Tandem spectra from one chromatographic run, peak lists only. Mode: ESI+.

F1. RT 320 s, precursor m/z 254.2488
81.0685:4 84.0814:6 86.0321:6 95.0876:8 110.0919:6 120.0158:4 121.0255:5 143.0832:6 147.1153:4 155.0782:5 171.0283:4 175.0270:4 175.1545:7 181.1225:7 183.0692:4 187.1124:6 193.0392:5 200.1982:4 212.2197:4 215.1387:5 219.1044:5 220.1668:4 223.1165:11 224.2347:7 232.1212:23 233.0635:6 237.1930:6 242.1292:4 243.7219:6 244.1333:10 244.9008:4 247.0889:5 251.1414:5 254.2481:100

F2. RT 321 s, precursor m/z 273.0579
81.0676:1 95.0857:2 106.0837:1 111.1163:1 150.0082:1 152.0272:2 163.0116:1 177.0206:10 177.0567:3 178.0153:1 179.0194:3 181.8002:1 183.1778:1 187.0537:1 195.0347:2 198.0586:1 212.2042:2 224.2380:2 232.0311:1 234.2227:1 236.2430:2 246.2564:1 254.1943:1 254.2478:38 255.2505:4 259.0313:1 273.0590:100

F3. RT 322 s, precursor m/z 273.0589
81.0695:1 95.0843:1 135.0916:1 143.0600:1 152.0277:1 164.0055:1 170.0707:1 171.0513:1 177.0219:8 177.0606:1 178.0229:1 178.0541:1 179.0176:2 183.1722:1 184.0638:1 196.0558:1 198.2284:1 212.2061:1 218.0804:1 224.2393:2 225.2422:1 226.1279:1 236.2404:2 237.0763:1 253.9368:1 254.2474:25 255.2529:6 256.2604:1 257.0307:1 273.0586:100

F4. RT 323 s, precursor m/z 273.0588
81.0691:2 83.0841:2 175.1315:1 177.0201:10 177.0574:4 178.0247:2 179.0181:5 182.1922:2 197.0672:2 199.1356:2 212.1963:2 214.1584:3 215.1699:1 217.0712:2 224.2380:6 225.2395:2 226.2462:1 231.0679:2 236.2394:3 240.0990:2 245.0999:1 254.2075:2 254.2459:64 255.2491:11 256.2627:3 271.0469:2 273.0587:100

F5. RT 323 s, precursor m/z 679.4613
86.0944:1 87.0434:1 133.0885:1 164.1059:1 166.0872:1 249.1764:1 252.0526:1 274.2780:1 276.1648:1 281.0984:1 306.1226:1 320.2382:1 338.1642:2 363.2504:1 368.2345:1 381.3135:1 393.2100:1 435.2485:1 476.8087:1 481.1905:1 499.2664:1 513.2853:1 553.2075:1 568.8802:1 579.3621:1 595.1562:1 625.4901:1 643.3217:1 663.8820:1 672.5419:1 676.3651:1 676.4147:2 677.0441:1 677.3287:2 677.4161:1 679.4607:100

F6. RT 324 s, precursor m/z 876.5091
147.1078:4 177.1102:4 271.1657:4 339.2469:5 395.2441:4 411.2499:6 416.2441:6 477.0859:4 486.2178:5 494.2139:4 508.0174:5 549.3703:4 562.3566:4 643.4203:4 750.4973:7 751.4855:8 752.4203:5 752.5079:100 753.5054:38 754.5149:22 755.5239:4 768.4902:5 779.4756:4 780.4946:4 796.4823:5 798.5082:4 814.5094:12 815.3467:4 815.5101:4 816.5181:5 856.4797:4 858.5078:5 859.4917:10 872.4129:5 873.5590:6 876.5116:80

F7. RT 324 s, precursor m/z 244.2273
120.9575:10 137.0976:9 147.0782:8 179.0873:6 184.2052:27 193.0871:17 199.2165:6 202.1917:12 202.2180:100 203.0685:8 203.1117:8 203.2153:31 222.8118:8 222.8551:6 225.1284:6 227.1761:6 232.1196:12 233.8368:8 242.2731:9 244.2284:80

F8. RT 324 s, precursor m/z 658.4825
101.0976:6 115.0747:25 116.0779:7 117.0908:100 118.0902:16 124.0760:6 130.0636:6 133.0874:11 144.0776:7 149.1370:7 175.1317:89 178.1122:7 230.2458:9 233.1749:48 235.2108:6 253.1158:6 254.2460:7 259.1747:8 284.1135:6 292.1461:6 292.2205:6 299.2345:7 307.1712:6 309.2205:7 328.1916:6 343.1477:7 349.2604:13 407.2911:9 442.3365:9 483.3481:11 535.2874:6 551.6025:6 655.3369:9 655.8537:6 656.3514:9 656.6289:6

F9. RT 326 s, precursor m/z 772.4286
119.0857:6 135.1154:4 142.0335:5 178.0302:5 183.1201:6 185.1286:6 215.1798:5 225.1646:4 234.0970:4 261.1804:5 295.2269:3 306.2311:8 323.2356:4 324.1390:4 382.2118:4 396.2363:43 397.2360:6 398.2524:5 400.2539:5 402.3418:4 406.2018:4 406.2313:4 424.2299:21 425.2346:4 442.2398:100 443.2412:27 444.2426:7 457.3386:3 460.2519:89 461.2574:24 462.2327:5 463.2495:4 598.3597:4 619.8699:4 768.4655:4 770.4619:4

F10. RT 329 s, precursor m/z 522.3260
89.0599:13 95.0852:12 101.0232:6 104.0510:7 121.1030:7 128.0641:7 131.0343:7 142.0262:6 147.1162:7 160.0181:7 166.0914:8 174.1337:8 213.1265:7 213.1564:10 257.0751:7 257.1584:9 263.1952:7 304.2346:10 333.2899:7 335.1680:6 347.1743:7 372.2819:16 387.2310:7 388.2602:8 426.3547:6 441.3724:6 443.2938:8 455.3361:7 473.3524:14 487.2925:8 489.2875:12 504.3260:17 505.3203:15 520.3165:10 520.3785:13 522.3216:100

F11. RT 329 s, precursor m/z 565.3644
147.0756:5 149.0900:5 151.1112:6 160.0941:7 165.0912:8 172.1347:4 173.1318:4 185.1112:5 185.1314:6 187.1445:5 191.1135:7 195.1163:5 205.1216:5 222.9845:5 237.1681:5 247.2125:9 281.1092:6 367.2956:5 407.7060:4 430.2873:6 432.3110:100 433.3065:18 434.3139:10 439.2565:11 445.3092:5 485.3481:6 496.3767:5 506.6570:8 526.2820:6 548.3330:9 548.4221:5 554.2571:5 563.2789:8 563.3528:8 563.8465:6 565.3601:35

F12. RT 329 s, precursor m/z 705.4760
89.0591:3 133.0997:3 135.1152:2 147.1138:4 149.0945:2 159.1182:2 161.1320:4 163.1499:2 175.1469:5 195.1377:6 201.1657:2 215.1791:3 235.1702:3 243.2098:4 247.1707:3 337.2501:4 339.2669:7 355.2622:14 356.2611:4 357.2795:100 358.2825:25 359.2860:5 373.2735:16 374.2755:4 375.2903:10

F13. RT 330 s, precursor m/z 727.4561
119.1123:3 125.0852:2 133.0855:2 134.1068:2 135.1226:3 163.0611:5 171.1164:3 195.1298:4 227.1875:3 239.1521:3 274.1530:2 283.1877:2 315.2877:3 320.1680:2 323.2391:3 337.1059:5 338.1348:2 357.2820:5 358.2827:2 385.2998:3 412.2636:4 413.2647:57 414.2734:17 414.9324:3 415.2155:3 415.2800:100 416.2810:26 417.2863:4 428.1532:2 433.2942:23 434.3006:4 535.3577:2 545.2829:3 652.3683:3 724.3403:3 727.4647:2

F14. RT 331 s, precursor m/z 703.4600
135.1161:5 137.0931:2 147.1149:6 149.0598:5 159.1167:4 161.1351:3 167.1030:2 171.1139:3 173.1325:3 183.1181:2 184.0739:3 187.1498:2 199.1453:2 207.1372:3 209.1318:4 213.1646:6 227.1827:4 229.1567:5 241.1598:3 243.1724:2 247.1688:7 259.1690:3 261.1781:4 267.2113:2 285.2216:3 319.2411:9 337.2527:32 338.2553:8 339.2657:4 355.2620:98 356.2667:24 357.2779:35 358.2813:6 373.2737:100 374.2773:26 375.2883:8

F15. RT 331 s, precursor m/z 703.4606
135.1152:2 149.0584:3 171.1170:2 173.1329:2 184.0698:3 199.1487:2 211.1467:5 213.1647:4 215.1796:3 221.1537:2 227.1435:3 229.1607:3 245.1496:3 247.1677:3 285.2181:2 313.2179:2 319.2423:5 337.2530:36 338.2548:9 355.2624:100 356.2653:26 357.2795:15 373.2728:79 374.2772:24 375.2747:2

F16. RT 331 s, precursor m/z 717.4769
135.1167:6 145.1022:4 147.1170:3 157.1007:3 159.1189:2 189.1294:2 189.1626:3 199.1512:2 207.1353:4 209.1298:3 211.1516:3 213.1624:3 221.1503:3 223.1499:5 227.1809:3 229.1595:5 235.1652:3 241.1969:4 247.1707:4 255.1726:3 261.1851:4 267.2159:2 285.2209:3 319.2438:4 337.2531:36 338.2549:8 339.2635:2 355.2073:3 355.2641:98 356.2689:24 357.2786:15 358.2782:3 373.2730:100 374.2769:20 375.2910:2 408.3081:4

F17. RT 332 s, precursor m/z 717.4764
161.1341:3 171.1168:4 173.1293:5 175.1585:4 193.1181:3 199.1498:3 227.1429:3 229.1588:6 231.1683:4 246.1549:3 247.1669:4 254.2594:3 279.2067:3 281.1975:3 285.2220:7 287.1529:3 319.2437:5 337.2517:32 338.2561:7 339.2737:4 355.2630:95 356.2664:37 357.2744:5 371.2644:3 373.2753:100 374.2734:28 375.2828:4 389.2757:3 408.3069:4 456.3447:5 457.3486:5 534.3003:3 714.3470:4 714.4284:10 715.4529:4 715.5298:3

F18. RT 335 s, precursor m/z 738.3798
133.0848:2 173.1344:2 177.1104:3 189.0721:3 191.1045:2 211.1221:3 220.9743:2 229.1283:4 386.2674:3 388.2825:10 389.2827:3 411.2508:2 413.2730:4 458.3031:2 476.3137:13 477.3218:4 478.3169:2 504.3157:4 505.3109:2 521.3361:28 522.3364:11 523.3533:3 579.3494:6 616.4055:14 617.4135:5 650.4010:3 651.4116:3 652.4002:2 677.3760:2 694.3860:36 695.3882:23 696.3875:7 735.4905:2 736.4263:2 736.4725:2 738.3760:100

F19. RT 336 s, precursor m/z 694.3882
186.1292:3 229.1244:4 254.2474:21 255.2502:9 256.2637:6 264.1623:3 272.2594:16 273.2646:4 274.2714:6 300.1407:2 305.1624:3 323.2543:2 335.2447:3 350.1939:3 357.1496:3 371.1632:7 388.2849:6 389.2933:3 430.3112:2 458.3171:3 476.3175:8 477.3123:4 504.3312:4 505.3163:6 521.3355:34 522.3423:16 523.3461:3 616.4113:9 617.4202:5 657.4385:4 676.4194:4 690.4276:3 691.4184:3 691.4525:3 692.4316:3 694.3873:100

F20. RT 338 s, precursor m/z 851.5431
299.2574:11 300.2642:3 351.2688:4 352.2715:3 397.2748:9 398.2807:6 415.2882:4 416.2932:3 432.3118:6 433.3108:4 437.2667:100 438.2679:24 439.2716:2 440.2794:25 441.2825:5 851.5450:7

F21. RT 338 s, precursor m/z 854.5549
90.0652:2 198.0283:2 216.0601:7 268.2493:3 272.2570:3 299.2577:24 300.2614:11 351.2681:6 361.2644:2 379.2416:3 397.2714:9 398.2773:7 415.2788:4 422.2679:6 432.2610:2 432.3092:4 433.3186:2 437.2665:100 438.1975:3 438.2711:20 439.2727:5 440.2761:99 441.2809:30 442.2393:2 442.2843:5 455.2834:3 848.5226:2 852.5261:3 852.5591:4

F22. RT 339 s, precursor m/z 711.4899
77.0288:3 95.0815:2 117.0917:28 129.0925:3 131.0698:100 132.0744:10 163.1151:2 167.1069:3 173.1370:3 175.1322:13 178.0775:4 180.0252:2 203.1279:25 217.0967:3 220.1124:2 233.1733:9 234.1709:3 241.0960:3 245.2329:3 251.1822:3 259.1514:3 269.2703:3 283.2650:2 291.2123:4 349.2513:3 365.1942:3 407.3005:4 440.2789:4 443.3615:3 467.1987:3 467.4727:3 523.3978:3 547.7942:2 564.3584:3 705.9037:3 707.0823:3

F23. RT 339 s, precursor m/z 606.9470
89.0577:5 123.0789:5 133.0853:7 181.0576:5 192.0552:12 193.0657:5 199.0785:5 205.1205:5 217.9194:7 221.0595:14 222.0653:5 247.0729:14 248.9799:5 249.0552:62 281.1790:5 347.9670:6 368.2145:5 372.8220:81 372.9702:6 373.8257:9 373.9735:5 374.9510:15 375.9551:35 376.9571:13 377.9565:6 384.9637:5 388.9645:9 400.6611:5 416.8469:29 419.9846:9 446.3208:5 544.9117:28 588.9360:100 589.9402:19 603.8367:6 606.9465:36

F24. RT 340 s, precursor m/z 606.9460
111.0831:4 133.0842:14 146.0564:4 155.0955:4 165.0846:5 171.0785:4 217.9250:10 219.0775:10 221.0587:28 245.1927:7 247.0760:8 249.0549:43 253.1311:5 265.7153:4 346.9516:4 372.8216:79 372.9704:6 373.8186:8 373.9758:10 375.9564:21 376.9531:8 416.8478:51 417.8417:6 418.0129:5 544.9064:8 588.8712:5 588.9355:100 589.8801:6 589.9428:23 603.3737:5 603.4119:15 604.4023:4 604.9372:6 605.3987:10 605.4263:8 606.9445:35

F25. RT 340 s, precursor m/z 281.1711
80.0523:8 84.0796:4 87.0448:7 107.0820:6 109.1008:6 113.0974:8 123.0796:5 123.1192:7 127.0691:9 139.0742:6 141.1260:11 208.1257:5 210.9682:4 223.2050:5 228.9787:7 229.1597:6 235.2161:4 253.8485:4 262.1934:4 263.2269:5 281.1717:100

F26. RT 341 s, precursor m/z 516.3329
83.0826:3 125.0391:2 133.0867:3 160.0489:2 163.1119:2 186.9536:2 187.1357:3 195.0822:2 197.0994:2 199.1494:2 208.1328:2 258.2319:4 276.7045:2 280.1026:3 287.2083:2 321.2243:3 363.2203:2 384.7268:2 387.2845:2 390.3467:2 398.2625:2 414.2572:6 415.2561:3 417.3164:2 428.2851:5 466.7747:2 469.2033:3 470.3256:86 471.0480:2 471.3290:29 472.3331:6 473.3361:4 501.3445:2 513.3547:4 514.2847:2 516.3327:100

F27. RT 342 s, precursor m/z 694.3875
130.0651:2 133.0849:3 134.0624:2 144.0752:2 160.0387:1 184.1120:1 201.1644:2 210.1173:1 229.1346:4 233.1529:1 274.2752:2 358.2378:2 367.2261:1 370.2827:2 371.1617:4 388.2808:8 431.2116:2 476.3152:13 477.3147:4 478.3185:1 487.3101:1 504.3210:5 521.3372:36 522.3374:11 523.3470:2 545.3380:2 599.3972:1 616.3665:1 616.4163:12 617.4165:8 618.4186:1 650.3990:3 691.4608:7 691.8633:2 692.4646:3 694.3878:100

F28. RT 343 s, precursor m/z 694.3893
95.0485:2 102.0682:2 119.0819:2 130.0617:2 132.0820:4 133.0854:3 134.0591:3 146.1000:2 161.1067:3 229.1331:6 230.1258:3 256.2583:7 274.2729:3 283.1898:2 371.1587:7 388.2845:11 389.2898:6 397.2919:2 458.3063:3 464.7807:2 476.3179:12 477.3165:3 504.3099:9 521.3391:37 522.3443:19 582.9687:2 616.4189:12 617.4146:10 650.3993:3 651.3873:2 653.2414:2 691.4551:8 692.3240:3 692.3652:3 692.4728:7 694.3887:100

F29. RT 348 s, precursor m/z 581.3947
89.0606:4 124.0740:7 133.0857:6 138.0905:9 155.0982:4 166.0934:3 193.1318:5 199.1151:4 201.1647:8 213.1625:4 255.2108:3 263.8543:4 307.2474:3 315.2050:3 355.2540:3 376.3021:6 377.3012:4 392.2921:3 394.3139:6 396.3295:8 423.3006:4 426.3143:4 438.3004:39 439.3001:15 440.3180:21 441.3209:6 444.3145:11 445.3098:3 456.3111:20 458.3264:60 459.3288:15 460.3347:3 501.3853:4 563.3804:10 579.3448:3 581.3933:100

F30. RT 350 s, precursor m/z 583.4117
89.0592:4 124.0771:7 126.0912:3 133.0907:3 145.0980:3 146.0946:2 161.1331:3 177.1131:5 185.1315:3 189.1328:2 199.1440:3 227.1797:7 372.2578:2 388.2816:3 394.3148:4 396.3250:11 421.2949:3 423.2983:3 438.2994:14 439.3029:3 440.3161:27 441.3187:7 456.3111:9 458.3264:100 459.3286:37 460.3341:5 503.4031:3 521.4133:3 563.3871:7 564.3810:3 565.4011:5 581.2966:12 581.3293:7 581.3937:65 581.4576:3 583.4116:98

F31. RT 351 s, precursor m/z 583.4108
89.0580:3 126.0931:3 133.0840:2 155.0964:2 196.1342:3 197.1357:2 227.1815:2 378.3218:2 379.3119:2 396.3287:7 397.3232:2 422.3091:3 438.2959:4 440.3143:10 441.3132:2 458.3268:84 459.2874:2 459.3312:25 460.3297:3 503.4111:2 547.3887:2 565.3970:6 566.4034:2 580.8526:2 581.2905:6 581.3935:23 583.4095:100

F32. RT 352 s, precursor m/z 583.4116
126.0901:6 133.0801:3 135.0847:3 149.0957:3 166.0907:5 196.1343:17 197.1371:3 210.1270:3 241.1541:3 252.1935:3 309.2510:3 325.2473:5 347.2174:3 371.2532:3 396.3224:5 422.2993:3 440.3108:7 441.3165:4 442.3115:3 456.3138:3 458.3265:100 459.3319:24 460.3291:3 463.2409:3 502.3813:3 503.3966:4 527.4436:3 534.3300:3 558.0104:4 558.0403:3 564.3641:4 565.4051:8 580.8428:7 581.3177:10 581.3901:12 583.4111:91

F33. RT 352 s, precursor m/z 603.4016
85.1006:3 87.0421:4 89.0591:10 133.0817:3 133.1046:3 146.1056:4 157.1033:3 177.1120:5 183.1057:3 188.1058:4 199.1249:4 211.1519:5 221.1395:4 256.1766:3 256.2633:3 267.2104:3 353.2395:4 366.2433:3 384.2866:3 426.3044:5 428.2813:10 428.3172:4 429.3343:4 438.3341:3 444.3104:8 446.2909:6 456.3540:10 473.3109:3 490.3157:100 491.3228:29 492.3252:12 502.3528:8 503.3563:5 515.9716:3 601.4238:5 603.4023:85

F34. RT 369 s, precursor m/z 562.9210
80.0517:4 85.0997:3 89.0594:11 119.0833:3 127.1436:5 132.1054:3 133.0835:5 155.0961:3 175.0379:5 177.1109:9 189.1079:3 203.1792:3 213.1630:3 217.0812:4 217.9210:25 218.0828:3 221.1377:3 231.1766:3 245.9179:13 292.2304:3 311.7060:3 372.8209:100 373.8298:7 374.3069:3 385.2499:3 436.2837:6 443.2598:3 446.3335:3 447.3279:3 514.2935:3 516.6307:3 559.4138:4 560.2889:3 560.4103:4 561.3383:6 562.9197:86

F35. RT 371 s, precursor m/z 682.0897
85.1005:33 87.0423:23 89.0583:77 102.0658:13 121.0626:12 124.0815:27 133.0849:75 149.0970:10 165.0898:14 177.1120:49 204.0843:14 221.1410:33 232.1315:12 247.2075:26 265.1618:9 276.1514:10 282.2758:9 291.2383:14 298.1765:14 311.2070:13 365.1427:10 374.7806:10 407.2018:22 451.2225:13 495.2591:14 507.2793:9 674.4189:19 674.7412:11 674.7678:12 676.0809:14 679.4559:16 680.1000:40 680.4340:51 682.0879:100

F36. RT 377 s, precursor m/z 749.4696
85.1000:5 87.0434:4 89.0590:26 102.0672:3 117.0902:3 121.0636:5 124.0800:4 127.1476:4 131.0684:4 133.0853:36 144.0772:4 147.0808:3 155.0986:6 161.1149:3 165.0899:4 175.0961:6 177.1115:28 199.1241:10 221.1371:18 243.1501:12 247.2051:10 265.1650:12 287.1768:4 291.2319:16 292.2355:4 309.1902:5 335.2576:5 407.2041:3 451.2320:5 738.4575:5 738.9609:6 739.4660:4 746.0031:3 746.4357:3 746.9734:100 747.4745:78

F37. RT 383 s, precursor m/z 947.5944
87.0428:1 133.0838:2 134.0860:1 147.0838:1 163.8637:1 165.0903:1 175.1030:1 199.0959:1 199.1477:1 200.0990:1 223.1523:1 247.1978:1 248.2095:1 258.1422:1 282.2773:1 291.2311:1 292.2383:1 300.2905:1 311.2032:1 347.1776:1 419.2298:1 474.2542:1 523.2628:1 595.3326:1 611.3243:1 683.3936:1 848.4499:1 861.4628:2 862.4767:1 885.4526:1 926.6183:1 943.6395:7 944.6413:4 945.6473:2 946.0734:1 947.5940:100

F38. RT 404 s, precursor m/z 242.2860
85.0974:3 157.1040:2 179.1462:1 202.2196:1 223.1760:1 242.2830:100

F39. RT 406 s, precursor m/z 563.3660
80.0519:4 89.0588:25 113.1307:3 121.0646:3 124.0830:8 133.0850:25 144.0777:4 146.0903:5 155.0989:5 165.0898:13 166.0897:4 177.1105:23 191.1792:3 199.1244:6 210.1167:6 221.1346:20 265.1676:4 289.1625:3 333.1861:4 417.2497:3 424.3200:4 442.3380:4 444.3524:4 445.2461:3 445.3670:3 461.2749:4 549.4073:4 552.3738:13 552.8676:11 560.2652:3 560.3519:4 560.3941:5 560.8864:13 561.3917:18 563.3601:100

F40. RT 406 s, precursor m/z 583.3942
87.0426:3 89.0586:9 115.0766:2 121.0980:2 124.0809:3 133.0835:9 135.1044:2 146.0941:3 148.0845:2 155.0974:2 177.1127:6 183.2107:2 188.1114:4 210.1168:4 232.1306:5 259.2361:2 271.2647:2 333.1912:2 334.1963:2 343.3044:2 345.2520:3 375.1992:3 401.2648:14 461.2854:15 462.2903:4 463.2946:3 483.7725:2 521.3085:22 522.3052:7 571.8992:3 574.3857:3 580.9130:4 581.2518:5 581.3301:100 583.3942:10

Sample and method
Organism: Homo sapiens
Mass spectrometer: maXis impact HD
Sample: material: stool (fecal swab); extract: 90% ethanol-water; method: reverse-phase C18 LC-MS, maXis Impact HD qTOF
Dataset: American Gut Phase 1 - Metabolomics
Accession: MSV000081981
